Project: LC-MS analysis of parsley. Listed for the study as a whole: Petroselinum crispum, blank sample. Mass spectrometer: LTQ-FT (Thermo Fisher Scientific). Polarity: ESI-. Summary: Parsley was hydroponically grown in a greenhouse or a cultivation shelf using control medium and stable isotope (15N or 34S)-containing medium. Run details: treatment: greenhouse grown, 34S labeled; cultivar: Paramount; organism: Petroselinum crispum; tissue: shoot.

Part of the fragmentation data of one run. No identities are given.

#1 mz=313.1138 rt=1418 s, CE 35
- 267.081 999
- 295.045 58
- 269.150 37
- 268.098 33

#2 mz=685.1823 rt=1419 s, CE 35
- 668.175 999
- 667.101 393
- 521.975 287
- 582.164 204
- 626.285 154
- 321.800 113
- 437.298 69
- 551.030 65
- 522.636 64
- 345.069 40
- 540.156 37
- 494.025 36
- 625.303 33
- 460.074 33
- 590.471 31

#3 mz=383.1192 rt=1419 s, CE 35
- 339.198 999
- 367.165 57
- 301.285 34
- 222.959 31

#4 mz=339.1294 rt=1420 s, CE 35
- 178.928 999
- 295.203 954
- 323.183 480
- 118.856 337
- 112.996 184
- 160.939 127
- 130.924 121
- 142.951 105
- 208.033 100
- 296.883 99
- 207.067 71
- 265.270 51
- 149.165 51
- 162.823 41
- 280.070 36
- 247.059 33
- 251.046 33
- 100.905 31

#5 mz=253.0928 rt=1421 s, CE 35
- 207.068 999
- 209.021 182
- 235.047 145
- 193.007 81
- 165.131 76
- 191.088 49
- 169.023 49
- 96.963 36
- 162.029 34
- 233.951 33
- 179.178 32
- 146.891 30

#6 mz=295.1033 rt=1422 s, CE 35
- 133.084 999
- 251.059 565
- 115.033 221
- 178.957 109
- 277.051 109
- 175.086 104
- 187.068 92
- 161.032 89
- 101.051 84
- 118.946 81
- 249.051 78
- 113.040 74
- 237.062 51
- 89.030 50
- 222.857 50
- 163.047 49
- 87.029 43
- 253.251 36

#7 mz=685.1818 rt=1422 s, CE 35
- 668.171 999
- 667.349 496
- 522.100 183
- 582.151 174
- 625.619 95
- 217.035 78
- 649.438 55
- 302.852 53
- 626.279 52
- 527.124 51
- 581.095 46
- 345.380 45
- 540.503 42
- 518.935 40
- 321.024 39
- 664.722 39
- 304.099 39
- 469.972 34
- 539.869 31

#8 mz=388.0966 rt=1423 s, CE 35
- 226.038 999
- 153.981 650
- 342.167 605
- 152.992 596
- 225.070 430
- 197.219 267
- 268.172 220
- 267.299 190
- 198.090 131
- 123.104 104
- 370.217 99
- 138.002 95
- 164.175 89
- 297.804 82
- 260.195 81
- 138.893 67
- 163.175 59
- 328.240 53
- 182.894 51
- 282.284 48
- 341.216 47
- 200.844 43
- 368.193 41
- 137.079 37
- 369.399 33
- 326.352 33
- 300.308 33

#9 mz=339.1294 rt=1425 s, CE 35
- 207.162 999
- 293.199 100
- 279.160 96
- 161.017 60

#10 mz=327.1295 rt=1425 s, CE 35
- 281.117 999

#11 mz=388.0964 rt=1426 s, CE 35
- 226.042 999
- 154.110 895
- 224.959 765
- 268.060 617
- 152.871 494
- 342.147 471
- 198.050 471
- 328.128 231
- 370.114 216
- 197.143 176
- 343.735 162
- 138.033 151
- 267.023 141
- 139.026 122
- 122.855 58
- 161.126 55
- 302.244 45
- 300.886 34
- 325.403 33
- 373.016 32
- 320.660 31

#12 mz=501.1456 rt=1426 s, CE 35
- 455.248 999

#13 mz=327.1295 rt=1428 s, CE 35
- 281.120 999

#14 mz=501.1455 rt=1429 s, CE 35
- 455.278 999

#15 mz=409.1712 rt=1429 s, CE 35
- 363.184 999
- 391.176 52
- 365.005 38
- 179.204 36

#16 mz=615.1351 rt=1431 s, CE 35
- 308.176 999
- 342.106 424
- 486.206 328
- 272.164 327
- 306.072 179
- 254.107 147
- 597.131 137
- 290.243 42
- 485.513 39
- 179.044 36
- 310.118 33
- 210.008 32
- 596.368 32

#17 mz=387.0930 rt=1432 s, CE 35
- 225.006 999
- 153.034 857
- 197.159 360
- 267.092 349
- 341.206 308
- 138.025 137
- 122.948 92
- 327.089 43
- 296.925 36
- 182.028 32

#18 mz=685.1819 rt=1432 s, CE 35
- 667.219 999
- 521.212 176
- 581.213 136
- 625.257 130
- 320.996 51
- 666.549 49
- 539.211 40
- 362.824 39

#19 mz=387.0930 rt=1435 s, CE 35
- 225.067 999
- 153.076 763
- 267.054 413
- 341.120 341
- 197.086 334
- 137.942 125
- 123.003 100
- 195.188 48
- 327.096 46
- 163.164 33

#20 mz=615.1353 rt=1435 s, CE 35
- 308.096 999
- 486.216 407
- 272.069 382
- 342.097 351
- 597.116 190
- 306.028 137
- 254.012 108
- 290.258 61

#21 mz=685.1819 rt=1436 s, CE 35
- 667.099 999
- 521.160 179
- 625.101 178
- 303.101 109
- 581.133 104
- 320.982 70
- 345.227 45
- 539.318 34

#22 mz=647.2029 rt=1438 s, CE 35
- 587.262 999
- 605.216 959
- 615.259 694
- 415.158 315
- 265.086 190
- 397.324 170
- 555.370 117
- 573.378 79
- 317.054 66
- 629.186 66
- 283.240 54
- 603.149 50
- 377.316 48
- 600.662 46
- 382.230 41
- 227.039 40
- 375.244 36
- 596.989 34
- 329.187 31
- 467.095 31
- 537.144 30

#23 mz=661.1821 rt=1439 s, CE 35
- 630.203 999
- 472.174 478
- 586.335 317
- 629.184 306
- 644.225 257
- 471.202 210
- 514.199 101
- 585.370 101
- 513.294 87
- 568.258 85
- 496.200 80
- 620.316 67
- 601.904 65
- 612.202 55
- 619.299 54
- 643.196 38
- 567.403 38
- 359.963 36
- 570.377 34
- 435.117 31

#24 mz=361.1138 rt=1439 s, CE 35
- 315.003 999
- 153.041 649
- 317.077 300
- 135.062 147
- 343.004 130
- 198.890 129
- 175.064 110
- 281.054 80
- 181.079 48
- 191.124 47
- 241.824 45
- 260.819 45

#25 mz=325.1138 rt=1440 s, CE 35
- 279.052 999
- 181.007 176
- 261.212 89
- 249.145 77
- 193.150 44
- 223.067 39

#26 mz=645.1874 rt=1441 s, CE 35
- 585.311 999
- 513.291 372
- 567.263 244
- 603.304 164
- 453.250 132
- 435.126 50
- 535.146 30
- 381.176 30

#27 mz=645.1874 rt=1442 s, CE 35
- 605.230 999
- 587.176 853
- 615.162 458
- 415.221 334
- 397.273 175
- 515.070 123
- 455.106 112
- 283.171 99
- 569.194 97
- 265.158 95
- 513.502 91
- 379.137 69
- 485.117 68
- 555.104 55
- 573.238 55
- 586.576 50
- 529.330 42
- 527.099 41
- 585.508 31

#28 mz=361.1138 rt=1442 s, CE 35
- 314.910 999
- 152.899 585
- 135.123 314
- 342.858 172
- 317.180 158
- 325.085 110
- 231.043 68
- 199.125 54
- 277.137 48
- 225.962 47
- 207.105 44
- 237.084 43
- 270.895 33
- 341.136 33

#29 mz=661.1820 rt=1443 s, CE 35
- 630.248 999
- 472.207 602
- 471.176 345
- 586.250 299
- 644.201 291
- 629.501 279
- 514.305 168
- 602.310 126
- 513.210 111
- 585.163 93
- 453.292 70
- 496.191 65
- 412.215 59
- 653.347 57
- 612.215 52
- 525.865 51
- 436.288 44
- 317.242 41
- 568.234 37
- 536.098 32

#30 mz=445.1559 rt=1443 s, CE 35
- 399.185 999

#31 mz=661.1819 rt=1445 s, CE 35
- 629.246 999
- 471.253 824
- 585.283 459
- 643.225 344
- 513.161 224
- 601.278 139
- 619.281 137
- 567.128 134
- 495.039 90
- 453.035 80
- 411.184 55
- 380.994 38
- 435.173 37
- 617.250 34
- 611.111 32

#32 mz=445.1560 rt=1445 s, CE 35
- 399.128 999

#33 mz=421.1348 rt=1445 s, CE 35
- 375.093 999
- 165.027 112
- 402.978 112
- 191.020 83
- 334.072 78
- 265.323 54
- 212.889 47

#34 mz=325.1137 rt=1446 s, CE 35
- 279.094 999
- 181.100 334
- 222.894 90
- 179.021 83
- 261.163 62
- 163.014 55
- 281.143 39
- 297.158 35

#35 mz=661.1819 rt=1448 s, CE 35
- 629.215 999
- 471.223 647
- 585.328 485
- 643.260 268
- 513.298 185
- 567.227 130
- 619.341 88
- 601.219 85
- 453.149 70
- 411.170 58
- 495.349 52

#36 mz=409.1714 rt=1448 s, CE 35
- 363.220 999
- 349.177 38
- 365.012 36
- 316.095 31

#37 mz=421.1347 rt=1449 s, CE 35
- 375.109 999
- 212.965 141
- 165.037 131
- 334.152 69
- 357.324 56
- 303.318 40
- 317.388 31
- 287.271 31

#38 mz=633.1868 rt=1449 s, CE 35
- 591.298 999
- 573.191 853
- 615.165 196
- 555.061 74
- 415.140 74
- 397.323 61
- 221.017 53
- 335.171 52
- 546.250 49
- 497.440 44
- 485.304 40
- 333.060 39
- 601.516 32
- 310.007 32
- 444.297 32
- 326.065 32
- 522.336 31
- 586.598 31

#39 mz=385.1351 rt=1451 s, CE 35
- 339.185 999
- 223.110 79
- 295.075 32

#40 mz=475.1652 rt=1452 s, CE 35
- 429.147 999
- 385.199 156
- 457.227 65
